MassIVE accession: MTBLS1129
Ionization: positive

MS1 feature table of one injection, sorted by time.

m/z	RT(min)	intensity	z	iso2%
216.083	0.79	2.6e3	-	-
206.047	0.79	2.6e3	-	-
275.984	0.80	2.0e3	-	-
275.987	0.81	2.2e3	-	-
241.995	0.81	2.1e3	-	-
172.998	0.82	4.2e3	-	-
357.080	0.82	3.1e3	-	-
383.023	0.83	3.1e3	-	-
397.003	0.83	2.0e3	-	-
180.539	0.83	1.9e3	-	-
412.980	0.84	2.9e3	-	-
347.039	0.84	2.7e3	-	-
388.067	0.84	2.6e3	-	-
380.991	0.84	2.0e3	-	-
152.055	0.84	8.8e3	-	-
171.533	0.84	6.1e3	-	-
113.033	0.85	9.8e3	-	-
313.052	0.85	5.2e3	-	-
162.528	0.85	3.6e3	-	-
210.019	0.85	2.4e3	-	-
346.018	0.85	3.7e3	-	-
283.024	0.86	3.7e3	-	-
216.089	0.86	2.6e3	-	-
282.903	0.86	1.9e3	-	-
251.084	0.86	1.9e3	-	-
258.130	0.86	4.5e3	-	-
274.961	0.87	3.1e3	-	-
231.904	0.87	2.8e3	-	-
317.997	0.87	2.6e3	-	-
119.048	0.87	1.5e4	1	-
147.043	0.87	1.4e4	-	-
91.053	0.87	4.0e3	1	-
255.000	0.87	3.8e3	-	-
349.982	0.87	3.4e3	-	-
236.992	0.87	2.9e3	-	-
266.033	0.88	1.1e4	-	-
357.074	0.88	2.7e3	1	-
301.075	0.88	2.6e3	-	-
124.044	0.88	2.2e3	-	-
266.882	0.88	2.0e3	-	-
331.995	0.91	5.2e3	1	-
230.184	0.91	2.6e3	-	-
272.960	0.92	1.1e4	-	-
173.028	0.92	1.0e4	1	14
202.037	0.92	9.0e3	-	-
247.048	0.92	7.3e3	-	-
331.001	0.92	6.7e3	-	-
205.996	0.92	3.4e3	-	-
204.980	0.92	2.6e3	-	-
207.017	0.92	2.3e3	-	-
265.033	0.92	2.1e3	-	-
382.964	0.92	1.9e3	-	-
240.972	0.92	4.9e3	-	-
256.980	0.92	3.3e3	-	-
300.004	0.92	3.2e3	-	-
389.043	0.92	2.7e3	-	-
348.985	0.92	2.7e3	-	-
166.016	0.92	2.3e3	-	-
315.025	0.92	2.0e3	-	-
232.066	0.92	1.9e3	-	-
288.930	0.93	2.2e3	-	-
216.053	0.93	7.1e3	-	-
132.102	0.93	5.8e3	1	-
86.095	0.93	4.6e3	1	-
132.100	0.94	6.2e3	1	-
258.979	0.94	2.9e3	-	-
270.131	0.95	2.2e3	-	-
255.945	0.98	8.4e3	-	-
282.907	0.98	2.3e3	-	-
220.166	0.98	2.0e3	-	-
176.036	0.98	1.2e4	-	-
279.907	0.98	2.6e3	-	-
282.903	0.98	2.4e3	-	-
271.916	0.98	2.3e3	-	-
241.995	0.98	2.2e3	-	-
272.933	0.99	3.9e3	-	-
250.077	0.99	2.8e3	-	-
267.056	1.00	2.2e3	-	-
86.096	1.01	7.3e3	1	-
300.004	1.01	5.5e3	-	-
234.065	1.01	2.8e3	-	-
275.090	1.01	5.5e3	-	-
327.053	1.01	4.8e3	-	-
359.041	1.01	4.1e3	-	-
234.062	1.01	3.4e3	-	-
292.084	1.01	3.2e3	-	-
200.075	1.01	2.7e3	-	-
347.147	1.01	2.2e3	-	-
343.065	1.01	2.2e3	-	-
238.033	1.01	2.2e3	-	-
275.987	1.01	2.1e3	-	-
198.941	1.02	1.5e4	-	-
77.039	1.02	1.2e4	-	-
318.878	1.02	1.1e4	-	-
100.113	1.02	9.8e3	-	-
88.022	1.02	9.2e3	-	-
231.907	1.02	8.5e3	-	-
350.833	1.02	7.6e3	-	-
220.875	1.02	6.3e3	-	-
428.001	1.02	4.2e3	-	-
101.949	1.02	3.3e3	-	-
216.949	1.02	3.0e3	-	-
132.902	1.02	2.3e3	-	-
256.951	1.02	2.2e3	-	-
250.940	1.02	2.1e3	-	-
470.185	1.02	2.0e3	-	-
325.915	1.03	3.1e3	-	-
318.020	1.03	2.8e3	-	-
307.908	1.03	2.2e3	-	-
385.126	1.04	6.6e3	1	12
651.106	1.05	2.9e3	1	15
301.075	1.05	2.2e3	-	-
613.158	1.06	1.2e4	1	11
345.029	1.06	1.1e4	2	-
484.116	1.06	5.0e3	1	-
318.066	1.06	3.4e3	2	-
271.913	1.06	2.5e3	-	-
355.074	1.06	1.9e3	-	-
337.041	1.06	3.3e3	2	-
263.928	1.07	2.6e3	-	-
259.974	1.07	2.0e3	-	-
254.997	1.07	4.1e3	-	-
275.987	1.07	2.9e3	-	-
218.974	1.07	2.8e3	-	-
282.903	1.08	2.6e3	-	-
241.995	1.09	2.4e3	-	-
189.006	1.11	5.5e3	-	-
220.169	1.11	2.4e3	-	-
331.994	1.11	2.0e3	-	-
302.932	1.12	1.9e3	-	-
218.974	1.13	3.1e3	-	-
239.962	1.14	4.1e3	-	-
158.961	1.14	5.7e3	-	-
263.925	1.14	2.7e3	-	-
236.989	1.15	2.9e3	-	-
239.966	1.15	4.6e3	-	-
325.915	1.16	3.0e3	-	-
260.925	1.17	1.9e3	-	-
271.913	1.17	2.9e3	-	-
279.907	1.18	2.8e3	-	-
261.898	1.18	2.0e3	-	-
165.046	1.19	3.5e3	-	-
216.083	1.19	2.9e3	-	-
275.987	1.19	2.8e3	-	-
230.889	1.19	2.6e3	-	-
132.903	1.19	1.9e3	-	-
218.151	1.19	1.0e4	1	-
322.967	1.21	1.9e3	-	-
172.998	1.22	4.3e3	-	-
339.068	1.22	1.9e3	-	-
308.954	1.22	3.4e3	-	-
146.975	1.23	1.9e3	-	-
282.903	1.24	2.9e3	-	-
220.166	1.24	2.9e3	-	-
216.086	1.25	2.7e3	-	-
241.995	1.25	2.8e3	-	-
247.952	1.25	1.9e3	-	-
157.028	1.25	1.9e3	-	-
357.076	1.26	3.9e3	-	-
274.110	1.26	1.9e3	-	-
403.912	1.26	1.9e3	-	-
282.907	1.27	2.9e3	-	-
255.945	1.27	1.1e4	-	-
325.921	1.27	2.8e3	-	-
275.984	1.27	2.8e3	-	-
271.916	1.27	2.7e3	-	-
259.974	1.27	2.4e3	-	-
186.033	1.28	1.9e3	-	-
279.907	1.29	3.0e3	-	-
275.987	1.30	2.9e3	-	-
218.148	1.31	1.3e4	-	-
255.942	1.31	1.1e4	-	-
307.907	1.31	2.4e3	-	-
307.933	1.33	2.0e3	-	-
302.926	1.33	1.9e3	-	-
255.945	1.34	1.1e4	-	-
260.922	1.36	2.0e3	-	-
254.997	1.36	4.5e3	-	-
176.971	1.36	2.1e3	-	-
218.151	1.37	1.1e4	-	-
220.169	1.37	2.9e3	-	-
241.999	1.37	2.7e3	-	-
380.112	1.37	2.3e3	1	-
309.939	1.38	1.9e3	-	-
236.986	1.38	2.9e3	-	-
266.882	1.38	1.8e3	-	-
282.903	1.39	3.1e3	-	-
259.977	1.39	2.3e3	-	-
255.942	1.39	1.1e4	-	-
220.166	1.39	3.0e3	-	-
156.040	1.40	3.8e3	-	-
325.916	1.40	3.2e3	-	-
218.974	1.40	3.0e3	-	-
258.979	1.41	2.8e3	-	-
271.913	1.41	2.8e3	-	-
241.995	1.42	2.7e3	-	-
255.945	1.42	1.1e4	-	-
239.966	1.42	4.4e3	-	-
259.974	1.42	1.9e3	-	-
259.981	1.43	2.0e3	-	-
275.984	1.44	2.8e3	-	-
216.086	1.44	2.5e3	-	-
239.962	1.48	4.1e3	-	-
156.040	1.48	3.7e3	-	-
152.055	1.48	9.9e3	-	-
229.152	1.48	3.6e3	-	-
482.997	1.48	2.5e3	-	-
322.053	1.48	2.0e3	-	-
215.092	1.49	7.3e3	-	-
269.086	1.49	2.5e3	-	-
284.099	1.49	1.9e3	-	-
559.150	1.49	1.5e4	1	4
353.040	1.49	1.1e4	1	-
220.995	1.49	8.2e3	-	-
159.026	1.49	7.7e3	-	-
306.081	1.49	4.8e3	-	-
193.004	1.49	3.1e3	-	-
216.086	1.49	2.7e3	-	-
220.999	1.50	8.1e3	-	-
429.065	1.50	3.7e3	1	-
237.989	1.50	2.3e3	-	-
412.077	1.50	4.3e3	-	-
371.049	1.50	4.2e3	-	-
119.034	1.50	2.5e3	-	-
282.907	1.51	2.8e3	-	-
141.000	1.52	1.6e4	-	-
198.940	1.52	1.3e4	-	-
77.039	1.52	1.2e4	-	-
318.877	1.52	1.0e4	-	-
188.919	1.52	9.1e3	-	-
280.097	1.52	8.0e3	-	-
491.828	1.52	6.6e3	-	-
350.833	1.52	6.3e3	-	-
368.846	1.52	5.7e3	-	-
467.024	1.52	4.7e3	-	-
361.868	1.52	4.0e3	-	-
428.003	1.52	3.1e3	-	-
458.856	1.52	3.0e3	-	-
302.038	1.52	2.5e3	-	-
334.848	1.52	1.9e3	-	-
111.009	1.53	2.6e3	-	-
110.008	1.53	1.6e4	-	-
260.925	1.54	1.9e3	-	-
275.987	1.55	2.9e3	-	-
220.169	1.57	3.0e3	-	-
216.086	1.58	2.8e3	-	-
220.166	1.58	2.5e3	-	-
239.966	1.59	4.4e3	-	-
261.898	1.59	2.1e3	-	-
257.979	1.59	1.3e4	-	-
254.997	1.60	4.5e3	-	-
271.916	1.60	2.6e3	-	-
282.907	1.61	2.8e3	-	-
236.986	1.61	3.3e3	-	-
289.926	1.62	7.0e3	-	-
279.910	1.63	3.1e3	-	-
218.974	1.65	2.7e3	-	-
165.046	1.65	3.4e3	-	-
263.928	1.67	3.5e3	-	-
235.049	1.67	2.5e3	-	-
307.905	1.67	2.4e3	-	-
157.103	1.68	4.4e3	-	-
275.984	1.68	2.9e3	-	-
191.939	1.68	2.4e3	-	-
189.053	1.68	3.1e3	-	-
216.083	1.68	2.7e3	-	-
278.935	1.68	1.9e3	-	-
282.903	1.69	2.8e3	-	-
291.964	1.70	3.8e3	-	-
241.995	1.70	3.0e3	-	-
146.975	1.70	1.9e3	-	-
79.018	1.71	1.2e4	-	-
130.016	1.71	4.4e3	-	-
171.992	1.71	4.1e3	-	-
260.925	1.71	2.0e3	-	-
254.997	1.71	5.4e3	-	-
357.082	1.71	3.8e3	-	-
322.967	1.71	2.2e3	-	-
108.535	1.72	6.0e3	-	-
258.979	1.72	3.0e3	-	-
420.904	1.72	2.0e3	-	-
220.023	1.72	1.5e4	-	-
162.007	1.72	6.8e3	-	-
239.966	1.72	4.4e3	-	-
338.948	1.72	3.9e3	1	-
147.988	1.72	3.7e3	-	-
275.987	1.72	3.1e3	-	-
309.940	1.72	1.9e3	1	-
187.055	1.73	1.6e4	-	-
185.558	1.73	4.2e3	-	-
322.971	1.73	2.3e3	-	-
100.547	1.73	2.1e3	-	-
118.121	1.74	1.1e4	-	-
204.044	1.74	4.8e3	1	-
146.028	1.74	3.3e3	-	-
190.003	1.74	2.7e3	-	-
220.166	1.74	2.7e3	1	-
257.979	1.74	1.5e4	-	-
308.955	1.75	4.1e3	-	-
236.986	1.75	3.4e3	-	-
279.910	1.75	2.4e3	-	-
290.944	1.76	1.5e4	-	-
216.083	1.76	2.6e3	-	-
178.997	1.77	2.3e3	-	-
266.053	1.77	2.1e3	-	-
307.933	1.77	1.9e3	-	-
262.163	1.78	2.7e3	-	-
293.072	1.78	2.2e3	-	-
250.080	1.78	3.7e3	-	-
258.130	1.78	2.5e3	-	-
275.077	1.78	1.9e3	-	-
263.925	1.79	3.1e3	-	-
220.169	1.79	2.4e3	-	-
137.044	1.79	5.5e3	-	-
274.965	1.79	5.4e3	-	-
920.272	1.79	5.2e3	2	-
241.999	1.80	2.7e3	-	-
431.141	1.80	2.3e3	-	-
186.033	1.81	2.2e3	-	-
259.974	1.82	2.3e3	-	-
279.907	1.82	2.1e3	-	-
236.986	1.83	3.2e3	-	-
263.928	1.83	3.0e3	-	-
339.069	1.83	2.0e3	-	-
246.206	1.84	5.7e3	-	-
255.000	1.85	3.6e3	-	-
192.067	1.85	3.4e3	-	-
200.995	1.85	2.8e3	-	-
186.036	1.85	2.3e3	-	-
209.090	1.85	1.9e3	-	-
167.011	1.86	1.2e4	-	-
136.061	1.87	1.0e4	-	-
355.037	1.87	6.9e3	-	-
346.033	1.87	6.9e3	-	-
327.060	1.87	6.3e3	-	-
542.067	1.87	6.2e3	1	-
112.050	1.87	4.4e3	-	-
653.109	1.87	3.6e3	-	-
630.084	1.87	3.5e3	1	-
388.012	1.87	2.7e3	-	-
338.047	1.87	2.2e3	-	-
152.056	1.88	9.4e3	-	-
153.040	1.88	6.1e3	-	-
354.029	1.88	5.1e3	2	-
669.109	1.88	4.3e3	-	-
231.904	1.88	3.9e3	-	-
252.110	1.88	3.7e3	1	-
236.989	1.88	3.2e3	-	-
242.002	1.88	2.5e3	-	-
307.063	1.88	2.4e3	-	-
335.056	1.88	2.2e3	2	-
556.001	1.88	2.0e3	-	-
272.933	1.89	5.0e3	-	-
490.574	1.89	2.1e3	2	-
479.580	1.89	4.7e3	2	-
498.553	1.89	2.8e3	2	-
992.296	1.89	2.4e3	2	-
124.086	1.90	3.5e3	-	-
310.175	1.90	3.3e3	-	-
254.161	1.90	3.3e3	-	-
654.094	1.91	6.1e3	1	8
234.059	1.91	3.2e3	-	-
346.527	1.91	2.5e3	-	-
95.048	1.91	1.1e4	1	-
118.064	1.91	8.4e3	-	-
333.991	1.91	7.8e3	-	-
149.059	1.91	7.5e3	1	-
267.029	1.91	7.2e3	-	-
246.206	1.91	5.3e3	-	-
263.071	1.91	4.3e3	1	-
188.067	1.91	4.3e3	-	-
247.167	1.91	4.2e3	-	-
204.039	1.91	4.2e3	1	-
302.000	1.91	3.5e3	-	-
369.112	1.91	3.4e3	1	-
102.046	1.91	3.2e3	-	-
91.054	1.91	3.1e3	-	-
272.021	1.91	3.1e3	-	-
119.071	1.91	3.0e3	-	-
245.061	1.91	2.4e3	-	-
290.087	1.91	2.3e3	-	-
210.051	1.91	2.3e3	-	-
93.069	1.91	2.0e3	-	-
265.080	1.91	1.9e3	-	-
351.999	1.92	2.8e3	-	-
393.025	1.92	2.0e3	-	-
77.038	1.92	2.0e3	-	-
427.133	1.92	4.1e3	-	-
491.585	1.92	3.0e3	2	-
439.598	1.92	1.9e3	-	-
589.142	1.93	2.7e3	-	-
258.130	1.93	3.7e3	-	-
573.144	1.93	2.2e3	-	-
462.102	1.93	2.1e3	-	-
320.096	1.94	1.1e4	1	-
336.069	1.94	3.3e3	-	-
306.053	1.94	2.7e3	2	-
216.083	1.94	2.5e3	-	-
367.148	1.94	9.6e3	1	-
241.999	1.94	2.7e3	-	-
